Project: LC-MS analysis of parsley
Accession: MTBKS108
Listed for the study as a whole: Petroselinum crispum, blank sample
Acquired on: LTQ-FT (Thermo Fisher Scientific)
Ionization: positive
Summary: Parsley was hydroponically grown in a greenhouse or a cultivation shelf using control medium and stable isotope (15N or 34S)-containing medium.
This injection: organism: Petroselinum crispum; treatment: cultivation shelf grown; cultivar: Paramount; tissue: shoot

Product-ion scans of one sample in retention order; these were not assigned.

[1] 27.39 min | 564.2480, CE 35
219.9488	12
228.2129	11
322.2977	15
331.9681	13
345.3890	11
353.1029	14
364.1344	9
383.0026	14
387.4547	10
396.2635	12
397.7553	11
401.3599	38
409.1703	19
411.2085	8
414.2209	15
429.1751	19
431.4675	12
432.3092	43
435.3509	9
445.4464	23
446.0837	15
447.3433	43
448.3334	13
449.3275	10
453.2440	35
458.3454	16
471.4195	8
475.4266	12
483.0535	28
502.2534	27
507.0211	10
515.8878	13
528.1348	19
543.5380	37
546.1116	100
547.4398	21

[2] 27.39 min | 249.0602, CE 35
84.8654	2
100.9659	2
108.9229	3
114.9427	8
117.0643	10
126.9082	28
144.8831	31
161.0718	2
162.8992	3
170.7952	4
173.0126	39
174.9835	7
177.1467	2
180.8898	5
187.8106	2
189.0546	5
190.0423	2
193.0336	12
203.1270	4
204.8169	23
207.0956	6
213.0543	5
217.0263	7
221.1496	6
222.8604	3
227.0236	2
231.0597	100
239.7859	5

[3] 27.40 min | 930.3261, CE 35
311.3329	33
432.1022	18
471.7926	89
510.4389	34
530.5848	76
540.5615	15
568.1365	26
651.0632	51
656.5851	38
678.3859	43
701.3838	92
768.9739	75
774.6976	30
791.6411	92
884.1304	100
886.5810	40

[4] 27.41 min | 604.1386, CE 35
226.2784	5
248.0701	6
307.9988	4
309.0041	7
323.0639	15
340.8180	11
346.0923	2
351.2509	5
401.2131	3
433.0327	3
435.2767	2
438.1318	2
440.7274	2
442.1343	2
452.0975	100
453.1421	42
474.1968	2
492.2646	26
493.1479	4
529.1572	5
566.2042	3
585.3635	6
586.3796	5

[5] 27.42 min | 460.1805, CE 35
166.0062	100
177.1133	5
328.1447	4
349.2313	2
363.2332	2
441.2537	3
442.2433	3

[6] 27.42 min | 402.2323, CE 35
133.0554	3
162.8523	2
195.0629	100
222.9096	9
325.0051	4

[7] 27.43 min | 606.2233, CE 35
248.9695	12
307.2109	8
312.2177	10
321.2092	10
322.8189	10
325.9880	10
378.2050	18
402.2847	9
403.3058	8
419.4225	9
429.3783	17
430.4238	8
443.9763	8
445.3457	19
454.5281	19
459.2921	11
473.7476	9
476.4749	10
487.2474	15
492.2981	26
493.5084	11
526.3183	8
530.8538	13
544.1831	20
549.3932	9
557.8759	12
560.9666	21
562.2972	31
570.2177	17
575.6091	15
587.0679	26
587.7079	63
588.4219	100
589.5229	12
594.7912	9
597.1531	13

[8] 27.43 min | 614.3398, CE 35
231.2417	27
305.2768	16
308.3697	45
319.2139	20
323.1000	35
334.1224	22
362.2479	38
377.3571	44
381.0428	23
384.2137	18
389.8781	17
395.1017	22
412.7378	34
413.3674	20
422.0399	17
423.8135	16
431.8285	32
451.7447	30
466.9362	32
480.1859	16
481.6575	22
482.3136	27
496.2028	100
501.5538	17
507.7199	22
510.0024	99
527.9948	21
552.4443	20
560.3334	19
564.7893	55
567.8823	27
570.3323	16
578.5902	43
596.2443	89
597.3182	17
605.8701	17

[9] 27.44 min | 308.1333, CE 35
100.0973	4
110.1271	2
115.9667	3
128.0342	3
143.8593	6
145.9864	48
162.0095	25
162.9709	3
179.0388	100
180.0120	2
203.1772	3
205.9308	6
217.2393	4
233.1324	17
234.1724	3
242.2195	2
244.2367	3
246.0667	3
247.1656	4
247.9877	2
249.7223	4
252.0896	3
262.0629	8
263.1229	6
264.0155	3
268.8129	3
272.0911	4
289.0718	8
290.1866	32
291.2239	35
298.9612	14

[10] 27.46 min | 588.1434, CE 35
223.0744	10
227.1324	61
245.2525	9
246.2738	10
250.1767	18
268.1599	5
274.2747	5
291.9140	6
323.0176	24
340.9894	14
343.1403	5
348.1516	16
355.2035	8
361.2773	7
362.2895	6
377.2418	22
378.4542	8
379.1000	9
410.7321	9
423.2403	6
425.2842	7
441.2877	7
453.1776	100
454.3175	18
455.3815	19
461.2223	7
469.6626	12
472.4088	7
476.3225	33
484.1613	8
542.0189	7
545.2300	5
557.1183	5
569.3610	6
570.3797	43
579.9706	12

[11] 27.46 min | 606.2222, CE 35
187.0096	7
295.2167	10
311.0235	7
326.2131	9
331.2051	9
335.1246	10
342.8668	13
431.2410	7
444.4143	11
454.1025	17
468.4454	10
471.1572	9
472.2483	17
473.2322	15
488.2767	26
492.1161	44
493.1716	16
494.0663	8
496.1191	7
499.1797	9
508.1613	23
525.6806	7
540.8282	7
546.1641	7
557.3214	10
561.3452	9
564.4047	8
569.3112	15
570.4172	25
571.5302	11
585.3772	7
587.2523	46
588.3978	100
589.3875	11
592.3067	13
597.2583	11

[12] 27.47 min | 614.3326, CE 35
173.1986	10
208.1126	8
232.8316	10
251.0033	56
301.0152	14
305.1453	7
316.3594	10
319.1927	7
359.3026	13
373.2476	10
376.7822	11
388.3091	8
409.9126	8
413.1417	30
417.4084	11
424.1700	7
435.8734	10
452.5363	9
463.9052	10
476.2609	13
480.7469	11
481.3667	12
482.2423	18
488.2258	13
496.0142	100
509.7591	11
516.2881	30
517.2117	8
539.0198	9
570.2830	15
578.5663	12
590.6110	8
595.2723	33
596.3902	41
601.5791	9
605.4230	16

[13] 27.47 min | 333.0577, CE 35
126.9684	4
157.9638	3
170.1485	4
171.1001	9
188.1312	3
189.0614	3
197.1603	4
200.1221	5
222.1079	6
227.1640	5
228.1540	9
229.9533	6
235.1670	8
243.0757	8
246.9798	3
248.2779	3
249.1848	4
256.2269	3
258.2001	5
267.9158	5
272.2340	5
273.0969	11
274.1804	6
278.3147	11
287.2424	22
288.1412	3
288.9911	13
291.2194	12
292.0091	7
293.8010	3
296.2675	14
303.0706	7
305.1664	6
314.1600	58
315.0664	100
323.9509	10

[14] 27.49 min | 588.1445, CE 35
177.2220	7
191.2250	8
227.1277	77
241.0669	8
245.0645	10
250.0672	15
268.0870	19
312.0181	9
323.1308	12
340.9055	12
348.1723	15
361.3597	7
375.0475	12
377.3052	23
407.2833	7
421.2313	6
426.3251	10
439.4819	7
440.2974	11
452.9812	100
455.4019	12
456.3113	6
459.3874	11
473.4020	12
475.2878	8
476.2717	46
495.8133	11
507.0718	10
545.3865	8
549.6857	7
551.0334	7
552.0934	7
556.0424	6
564.2661	6
569.5667	11
570.3846	33

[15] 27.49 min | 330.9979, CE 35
149.9780	2
168.0657	9
227.1462	2
252.9614	3
255.0186	4
271.1739	2
272.9773	5
289.9371	100
301.2467	2
312.2955	13
313.2791	19

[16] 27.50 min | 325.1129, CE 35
212.1109	3
268.1737	100
269.1841	19
307.1689	3

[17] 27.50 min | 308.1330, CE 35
143.9859	3
145.9862	35
162.0114	20
178.9524	100
202.2156	3
203.1077	3
205.1335	2
206.0704	5
218.0946	2
232.1439	2
233.1123	22
246.0251	5
247.7441	4
252.1696	3
261.9464	7
263.1524	4
264.1094	4
267.1968	2
272.1735	2
273.1062	4
276.7837	5
280.1738	3
285.0759	4
289.2018	9
290.1057	23
291.0682	21
298.9658	5

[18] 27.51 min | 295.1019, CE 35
96.8854	4
114.9118	17
132.8649	8
150.1471	5
163.1939	7
173.1595	5
174.8891	4
181.1224	4
189.0825	9
193.0606	10
196.0649	5
201.8284	7
205.1377	13
206.0222	6
211.0112	8
223.2779	6
229.9534	4
235.1860	6
237.1348	8
238.8482	13
241.1346	5
246.2146	12
248.1948	12
249.0409	41
253.2729	10
259.2533	17
265.3080	7
265.9474	10
267.2087	43
275.0627	4
277.2501	100
278.1401	10
280.7087	7
283.7353	5
286.3218	8
291.1066	6

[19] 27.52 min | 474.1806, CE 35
212.9559	2
230.9889	9
248.8115	7
374.4385	5
375.0800	13
392.2715	4
393.0322	49
410.1443	9
410.8553	100

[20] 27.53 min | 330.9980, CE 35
151.1522	3
167.9815	5
168.9853	3
209.0045	2
219.0634	3
241.1034	2
253.0306	3
271.0664	5
273.0340	3
287.0050	3
289.9410	100
300.1840	2
301.1274	5
312.3401	17
313.2286	15
321.3166	3
322.2555	3

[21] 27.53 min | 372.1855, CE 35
115.0587	5
132.8543	4
145.0395	2
162.9238	6
164.0728	7
165.8955	3
198.1051	4
210.1574	29
223.0068	22
257.2881	4
259.0154	20
290.9540	3
294.1281	10
294.9868	100
308.9946	7
319.1502	4
326.7092	2
336.0408	5
336.9785	23
353.1624	20
354.1373	21
354.9126	80
363.1119	5

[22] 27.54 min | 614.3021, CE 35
291.2866	21
305.2323	17
308.2088	17
355.7639	70
362.2341	11
384.4022	27
386.0971	25
406.0746	16
410.0593	20
416.2715	14
452.1528	45
459.3329	18
464.1044	26
466.2211	71
467.5213	15
478.6600	41
480.3151	31
485.2090	27
489.9212	12
495.0582	50
496.0429	41
499.1339	30
504.4396	19
505.7646	18
507.5558	19
510.1662	44
527.5057	25
533.0563	43
544.3716	33
549.0052	12
550.1840	18
556.0712	15
557.0646	37
569.2394	26
570.4026	23
596.2971	100

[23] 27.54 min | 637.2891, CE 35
196.1057	11
227.1652	7
231.8603	7
233.2202	14
280.9197	8
325.1999	8
352.2186	11
359.3333	7
382.9830	19
389.2325	7
409.3394	38
413.1765	11
433.1132	13
456.2807	11
460.3806	22
464.6676	7
474.5447	11
503.2028	12
505.0391	22
511.2929	11
518.2000	11
518.9483	33
521.4288	14
529.4075	12
547.0002	13
551.0535	11
552.0256	9
592.0418	25
600.3170	13
601.1321	14
605.6722	51
608.3957	18
617.0373	9
618.2122	70
619.3267	100
620.4953	38

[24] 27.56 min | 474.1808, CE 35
213.0440	2
230.9845	10
248.8979	9
374.2560	2
374.9058	18
392.9303	50
410.2090	16
410.9470	100
455.1989	2

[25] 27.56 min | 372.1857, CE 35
114.9544	4
133.0101	3
144.8573	2
163.0006	3
192.9660	8
198.1393	3
210.0928	15
222.7847	23
240.0534	3
240.9436	3
258.0798	7
258.8128	22
276.8790	2
294.3205	16
295.0826	100
318.8018	2
336.9991	8
352.3474	2
353.1100	11
354.0392	20
354.8607	58

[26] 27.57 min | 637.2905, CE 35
222.7715	14
225.2640	28
228.1086	14
231.0425	28
235.1382	20
309.2842	31
312.3442	22
317.9299	41
335.2548	72
341.3704	24
345.0833	14
348.1953	12
353.2855	14
360.8370	13
404.3046	22
408.9069	73
410.0375	15
416.9670	12
426.9062	22
438.9622	12
460.4706	12
469.0910	40
486.4034	19
502.8027	23
505.3890	28
519.3156	100
548.5578	12
550.2397	44
551.1191	30
571.8459	25
583.3800	17
588.3984	29
612.4121	55
619.4155	50
625.2476	47
627.0957	22

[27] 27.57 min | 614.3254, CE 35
178.1329	11
233.1446	11
251.1076	10
253.9813	13
267.9966	26
320.1434	53
341.7164	29
363.3510	13
410.0931	16
412.0884	10
413.2885	13
417.1173	23
423.0656	32
424.2908	32
433.2006	14
434.1686	16
435.4319	12
444.9102	13
451.7638	24
478.3631	15
481.1927	16
482.2640	32
484.4545	20
494.8801	49
496.0447	100
508.6711	19
510.0650	12
516.0659	42
525.3875	16
532.5292	22
539.8400	27
560.3476	34
568.7990	14
596.3039	85
596.9485	36
599.2382	27

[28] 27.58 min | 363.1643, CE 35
135.9926	3
136.9517	2
154.1069	6
165.1200	8
183.1772	2
187.2351	2
200.0195	100
201.1304	39
216.0608	2
228.9890	5
230.0696	3
244.9173	4
249.8011	3
259.2589	3
261.2430	4
276.7463	2
287.0888	3
290.2817	2
293.3570	3
317.1413	7
319.1608	27
320.2251	2
322.0556	3
326.1467	5
327.3206	5
341.9224	2
344.1899	77
345.1531	58
346.0894	4
354.3466	3

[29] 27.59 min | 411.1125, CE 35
167.0229	5
213.1008	33
222.9365	5
231.1590	30
249.0572	36
261.1581	5
271.0286	5
277.0231	9
282.1502	5
289.0254	5
290.0046	7
291.1814	10
292.2711	6
293.1284	13
295.8431	7
305.1967	7
306.2795	6
307.0826	5
321.0200	15
324.8441	5
346.1170	4
349.2239	6
350.6545	6
351.2982	5
352.4249	6
361.3959	5
365.2173	8
366.1591	4
369.4074	4
375.0467	15
380.0958	14
381.1734	27
392.3965	54
393.0840	100
397.6700	4
398.7216	6

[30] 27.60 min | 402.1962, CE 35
133.0998	3
195.0707	100
222.9625	9
325.0139	12
384.3451	3
